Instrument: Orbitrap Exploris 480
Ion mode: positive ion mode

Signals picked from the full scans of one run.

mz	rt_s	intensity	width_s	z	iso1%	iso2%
313.242	6	4.9e4	5	-	-	-
358.331	14	7.0e4	9	-	-	-
353.304	14	5.3e4	9	-	-	-
370.296	14	4.6e4	9	-	-	-
369.382	14	3.6e5	9	-	-	-
376.291	14	3.1e5	9	-	-	-
351.252	14	8.9e4	9	-	-	-
392.312	14	6.8e4	9	-	-	-
353.324	14	5.7e4	9	-	-	-
393.314	14	5.5e4	5	-	-	-
392.254	14	4.6e4	9	-	-	-
366.323	14	4.1e4	9	-	-	-
363.199	14	4.1e4	9	-	-	-
356.288	15	3.7e5	9	-	-	-
396.280	15	1.6e5	9	-	-	-
374.363	15	1.1e5	9	-	-	-
364.260	15	1.1e5	9	-	-	-
362.841	15	7.5e4	9	-	-	-
363.330	15	7.2e4	9	-	-	-
360.192	15	6.3e4	9	-	-	-
356.352	15	6.0e4	9	-	-	-
376.227	16	3.3e5	9	-	-	-
371.315	16	1.1e5	9	-	-	-
362.369	16	7.5e4	9	-	-	-
381.351	16	7.3e4	9	-	-	-
367.247	16	7.2e4	9	-	-	-
371.212	16	7.1e4	9	-	-	-
390.276	16	6.7e4	9	-	-	-
387.180	16	6.4e4	9	-	-	-
363.289	16	4.8e4	9	-	-	-
355.340	16	3.9e4	9	-	-	-
353.236	16	3.9e4	9	-	-	-
368.425	16	1.8e5	9	-	-	-
376.218	16	1.3e5	9	-	-	-
358.229	16	9.4e4	9	-	-	-
387.275	16	5.2e4	9	-	-	-
357.196	16	4.3e4	9	-	-	-
387.193	16	3.9e4	9	-	-	-
369.320	17	3.3e5	9	-	-	-
383.367	17	1.6e5	9	-	-	-
384.913	17	5.1e4	9	-	-	-
398.206	17	4.6e4	9	-	-	-
350.305	17	4.2e4	9	-	-	-
376.308	18	6.4e4	9	-	-	-
392.993	18	6.0e4	9	-	-	-
373.097	18	5.5e4	9	-	-	-
381.264	18	5.3e4	9	-	-	-
390.358	19	1.0e5	9	-	-	-
385.323	19	7.7e4	9	-	-	-
365.304	19	5.0e4	9	-	-	-
379.354	19	4.9e4	9	-	-	-
357.068	19	4.7e4	9	-	-	-
396.395	19	6.5e4	9	-	-	-
369.408	19	4.0e4	9	-	-	-
385.294	20	1.6e5	9	1	25	18
377.296	20	7.0e4	9	-	-	-
389.250	20	6.3e4	9	-	-	-
391.230	20	5.9e4	9	-	-	-
361.193	21	2.1e5	9	-	-	-
356.316	21	4.0e4	9	-	-	-
361.220	21	1.2e5	9	-	-	-
387.347	21	7.3e4	9	-	-	-
367.282	21	5.6e4	9	-	-	-
372.259	21	5.4e4	9	-	-	-
448.849	26	4.5e4	9	-	-	-
447.383	26	7.1e4	9	-	-	-
409.382	26	5.8e4	9	-	-	-
429.253	26	4.8e4	9	-	-	-
420.855	27	3.8e5	9	-	-	-
421.853	27	2.0e5	9	1	14	-
440.295	27	8.8e4	9	-	-	-
420.347	27	6.2e4	9	-	-	-
401.225	27	5.1e4	9	1	35	-
429.089	27	4.8e4	9	-	-	-
400.342	28	2.5e5	9	-	-	-
426.357	28	2.4e5	9	-	-	-
419.235	29	5.0e5	9	-	-	-
445.368	29	2.6e5	9	-	-	-
429.319	29	1.8e5	9	-	-	-
405.373	29	1.6e5	9	1	29	-
425.214	29	6.3e4	9	1	29	-
433.869	29	5.5e4	9	-	-	-
417.857	29	5.0e5	9	1	17	-
446.916	29	2.2e5	9	-	-	-
400.248	29	1.8e5	9	-	-	-
418.259	29	1.6e5	9	1	21	-
407.386	29	9.3e4	9	-	-	-
403.307	29	8.9e4	9	1	23	15
437.863	29	7.6e4	9	-	-	-
439.340	29	7.5e4	9	1	29	-
422.326	29	7.0e4	9	1	32	-
405.837	29	4.4e4	9	-	-	-
431.294	29	4.0e4	9	-	-	-
419.852	30	2.5e6	9	-	-	-
427.303	30	4.6e5	9	-	-	-
447.848	30	1.8e5	9	-	-	-
434.312	30	8.2e4	9	1	24	-
424.363	30	6.4e4	9	-	-	-
431.271	30	5.9e4	9	-	-	-
424.343	30	5.7e4	9	1	38	-
